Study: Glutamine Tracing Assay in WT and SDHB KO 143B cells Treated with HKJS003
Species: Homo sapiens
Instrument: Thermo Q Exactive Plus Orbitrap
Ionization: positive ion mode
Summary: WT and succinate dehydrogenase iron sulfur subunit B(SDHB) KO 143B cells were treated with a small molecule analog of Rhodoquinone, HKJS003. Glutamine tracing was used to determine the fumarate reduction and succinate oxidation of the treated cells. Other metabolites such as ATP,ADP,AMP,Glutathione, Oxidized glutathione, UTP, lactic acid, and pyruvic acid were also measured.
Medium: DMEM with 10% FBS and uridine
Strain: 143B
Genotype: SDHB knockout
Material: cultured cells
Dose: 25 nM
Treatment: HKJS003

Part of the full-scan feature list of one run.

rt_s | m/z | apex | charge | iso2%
565 | 156.077 | 4.8e6 | 1 | 1
565 | 72.081 | 1.3e6 | - | -
565 | 206.055 | 1.3e6 | 1 | -
565 | 299.122 | 9.9e5 | 1 | -
567 | 232.141 | 2.0e6 | 1 | 15
567 | 262.151 | 9.4e5 | 1 | -
567 | 204.135 | 6.8e5 | 1 | -
568 | 123.041 | 6.4e5 | - | -
570 | 74.097 | 1.9e7 | - | -
572 | 104.107 | 6.3e6 | - | -
574 | 74.097 | 2.0e7 | - | -
577 | 335.074 | 1.0e6 | 1 | -
580 | 223.075 | 1.1e7 | 1 | 5
580 | 88.022 | 6.5e5 | - | -
581 | 245.057 | 7.6e5 | 1 | 5
582 | 104.107 | 1.0e7 | - | -
584 | 131.118 | 7.1e5 | - | -
585 | 88.076 | 3.9e6 | - | -
585 | 114.092 | 8.2e5 | - | -
587 | 132.102 | 1.0e6 | - | -
587 | 105.111 | 6.1e5 | - | -
588 | 139.123 | 1.7e6 | - | -
588 | 111.092 | 9.1e5 | - | -
588 | 315.130 | 7.0e5 | - | -
590 | 74.097 | 2.1e7 | - | -
590 | 90.092 | 7.4e5 | - | -
594 | 136.064 | 1.6e6 | 1 | -
597 | 508.003 | 3.9e6 | 1 | 15
597 | 510.994 | 6.8e5 | - | -
598 | 186.016 | 6.2e5 | - | -
600 | 405.009 | 2.8e6 | 1 | 2
600 | 584.089 | 1.5e6 | 1 | 6
600 | 422.036 | 1.2e6 | 1 | -
601 | 104.107 | 1.9e7 | 1 | -
604 | 74.097 | 1.9e7 | - | -
604 | 132.102 | 8.8e5 | - | -
606 | 114.092 | 6.7e5 | - | -
607 | 104.107 | 1.4e7 | - | -
614 | 113.108 | 2.6e6 | - | -
614 | 139.123 | 1.6e6 | - | -
614 | 283.019 | 1.1e6 | 1 | -
614 | 111.092 | 9.1e5 | - | -
614 | 127.039 | 8.6e5 | 1 | -
614 | 225.016 | 7.1e5 | 1 | -
614 | 306.095 | 6.7e5 | 1 | 4
616 | 265.112 | 3.0e6 | 1 | 5
616 | 72.081 | 1.2e6 | - | -
616 | 350.156 | 1.2e6 | 1 | -
616 | 305.098 | 1.1e6 | 1 | 7
616 | 115.123 | 7.9e5 | - | -
617 | 74.097 | 2.2e7 | - | -
617 | 122.072 | 9.5e5 | 1 | -
620 | 132.102 | 8.1e5 | - | -
624 | 397.165 | 9.7e5 | 1 | 5
629 | 74.097 | 2.0e7 | - | -
630 | 90.092 | 7.0e5 | - | -
633 | 203.150 | 2.0e6 | 1 | -
635 | 242.642 | 1.0e6 | 2 | -
635 | 90.092 | 6.9e5 | - | -
638 | 132.102 | 7.3e5 | - | -
639 | 111.092 | 7.8e5 | - | -
640 | 113.108 | 2.4e6 | - | -
640 | 104.107 | 7.3e5 | - | -
640 | 90.092 | 7.1e5 | - | -
646 | 156.077 | 1.4e6 | - | -
648 | 619.174 | 1.9e6 | 1 | 12
648 | 618.177 | 1.8e6 | - | -
648 | 624.190 | 1.1e6 | 1 | 14
649 | 613.160 | 1.0e6 | - | -
649 | 623.194 | 7.3e5 | - | -
649 | 614.158 | 6.7e5 | 1 | -
653 | 74.097 | 2.2e7 | - | -
653 | 249.072 | 7.8e5 | 1 | -
658 | 484.976 | 1.3e6 | 1 | 3
658 | 502.003 | 8.7e5 | 1 | 3
659 | 123.041 | 5.7e5 | 1 | -
667 | 74.097 | 1.8e7 | - | -
667 | 88.076 | 4.1e6 | - | -
669 | 111.092 | 8.2e5 | - | -
672 | 139.123 | 1.3e6 | - | -
672 | 90.092 | 7.7e5 | - | -
672 | 123.041 | 5.7e5 | - | -
674 | 111.092 | 7.6e5 | - | -
677 | 74.097 | 1.9e7 | - | -
678 | 189.160 | 2.3e6 | 1 | -
680 | 111.092 | 7.1e5 | - | -
681 | 74.061 | 6.9e5 | - | -
682 | 133.097 | 2.9e6 | 1 | -
684 | 115.087 | 7.8e5 | 1 | -
685 | 116.071 | 3.0e6 | 1 | -
687 | 88.076 | 4.2e6 | - | -
696 | 123.041 | 6.5e5 | - | -
698 | 369.250 | 7.0e5 | - | -
701 | 144.102 | 1.1e6 | 1 | -
703 | 372.035 | 6.5e5 | - | -
704 | 161.129 | 2.3e6 | 1 | -
706 | 74.097 | 2.0e7 | - | -
710 | 100.113 | 6.6e5 | - | -
711 | 74.097 | 2.1e7 | - | -
711 | 88.076 | 4.2e6 | - | -
711 | 111.092 | 8.4e5 | - | -
717 | 113.108 | 2.3e6 | - | -
717 | 90.092 | 8.0e5 | - | -
720 | 111.092 | 8.1e5 | - | -
727 | 130.086 | 6.3e5 | - | -
733 | 74.097 | 1.9e7 | - | -
735 | 88.076 | 4.0e6 | - | -
736 | 84.081 | 2.5e6 | - | -
739 | 74.097 | 2.1e7 | - | -
740 | 111.092 | 8.5e5 | - | -
742 | 146.165 | 1.2e6 | - | -
745 | 147.113 | 2.1e7 | 1 | -
745 | 130.087 | 1.2e7 | 1 | -
745 | 358.201 | 5.7e5 | 1 | -
746 | 84.081 | 5.2e6 | 1 | -
746 | 191.103 | 1.1e6 | 1 | -
746 | 129.103 | 6.3e5 | 1 | -
748 | 88.076 | 4.4e6 | - | -
751 | 322.077 | 1.9e6 | 1 | 3
751 | 344.059 | 1.4e6 | 1 | 4
751 | 75.100 | 1.0e6 | - | -
752 | 123.056 | 6.5e5 | - | -
753 | 246.181 | 3.3e6 | 1 | -
756 | 138.068 | 8.8e5 | - | -
758 | 114.092 | 6.3e5 | - | -
759 | 137.077 | 8.1e5 | - | -
761 | 74.097 | 2.5e7 | 1 | -
761 | 90.092 | 9.2e5 | - | -
761 | 137.067 | 7.0e5 | - | -
764 | 137.071 | 1.2e8 | 1 | -
764 | 138.068 | 8.6e5 | - | -
766 | 72.082 | 1.1e6 | - | -
769 | 74.097 | 2.4e7 | - | -
771 | 88.076 | 4.7e6 | - | -
771 | 113.108 | 2.2e6 | - | -
771 | 139.123 | 1.1e6 | - | -
771 | 90.092 | 9.0e5 | - | -
772 | 74.097 | 2.1e7 | - | -
772 | 146.165 | 9.5e5 | - | -
772 | 100.113 | 6.8e5 | - | -
774 | 111.092 | 8.6e5 | - | -
776 | 175.119 | 2.5e7 | 1 | -
778 | 197.101 | 7.6e5 | 1 | -
779 | 111.092 | 7.6e5 | - | -
782 | 88.076 | 4.6e6 | - | -
782 | 90.092 | 8.7e5 | - | -
785 | 74.097 | 2.2e7 | - | -
791 | 123.041 | 8.5e5 | - | -
800 | 88.076 | 4.6e6 | - | -
807 | 74.097 | 2.2e7 | - | -
807 | 90.092 | 8.5e5 | - | -
810 | 123.041 | 8.0e5 | - | -
814 | 90.092 | 8.6e5 | - | -
817 | 74.097 | 1.8e7 | - | -
821 | 74.097 | 2.2e7 | - | -
830 | 111.092 | 7.1e5 | - | -
832 | 88.076 | 4.6e6 | - | -
834 | 74.097 | 2.2e7 | - | -
840 | 74.097 | 2.0e7 | - | -
843 | 90.092 | 8.6e5 | - | -
845 | 111.092 | 7.7e5 | - | -
846 | 113.108 | 2.1e6 | - | -
847 | 74.097 | 2.2e7 | - | -
847 | 72.081 | 1.1e6 | - | -
850 | 123.041 | 8.6e5 | - | -
852 | 90.092 | 1.4e6 | - | -
855 | 74.097 | 2.3e7 | - | -
858 | 111.092 | 7.1e5 | - | -
863 | 90.092 | 9.1e5 | - | -
875 | 111.092 | 7.6e5 | - | -
875 | 128.954 | 6.3e5 | - | -
879 | 88.076 | 4.9e6 | - | -
881 | 90.092 | 9.7e5 | - | -
881 | 123.041 | 9.1e5 | - | -
884 | 137.071 | 2.3e6 | - | -
884 | 154.087 | 1.8e6 | - | -
884 | 146.165 | 1.6e6 | - | -
884 | 136.064 | 1.1e6 | - | -
884 | 184.073 | 1.1e6 | - | -
884 | 111.092 | 1.1e6 | - | -
884 | 175.119 | 9.4e5 | - | -
887 | 74.097 | 2.3e7 | - | -
890 | 130.159 | 6.1e6 | 1 | -
895 | 74.097 | 2.4e7 | 1 | -
903 | 88.076 | 4.8e6 | - | -
908 | 74.097 | 2.3e7 | - | -
908 | 88.076 | 4.9e6 | - | -
910 | 158.165 | 2.3e6 | 1 | -
911 | 88.076 | 5.0e6 | - | -
911 | 113.108 | 2.2e6 | - | -
911 | 72.081 | 1.3e6 | - | -
916 | 123.041 | 8.8e5 | - | -
923 | 74.097 | 2.3e7 | 1 | -
924 | 115.123 | 8.7e5 | - | -
929 | 74.097 | 2.4e7 | - | -
933 | 114.092 | 6.2e5 | - | -
936 | 90.092 | 9.9e5 | - | -
937 | 113.108 | 2.2e6 | - | -
940 | 88.076 | 5.0e6 | - | -
940 | 128.954 | 6.3e5 | - | -
949 | 72.081 | 1.3e6 | - | -
950 | 114.092 | 5.9e5 | - | -
953 | 72.081 | 1.2e6 | - | -
953 | 90.092 | 1.1e6 | - | -
961 | 74.097 | 2.3e7 | - | -
961 | 130.159 | 6.2e6 | - | -
961 | 88.076 | 5.0e6 | - | -
961 | 113.108 | 2.3e6 | - | -
961 | 90.092 | 1.1e6 | - | -
961 | 100.113 | 7.4e5 | - | -
968 | 100.112 | 7.0e5 | - | -
975 | 74.097 | 2.3e7 | - | -
981 | 90.092 | 1.1e6 | - | -
985 | 115.123 | 9.7e5 | - | -
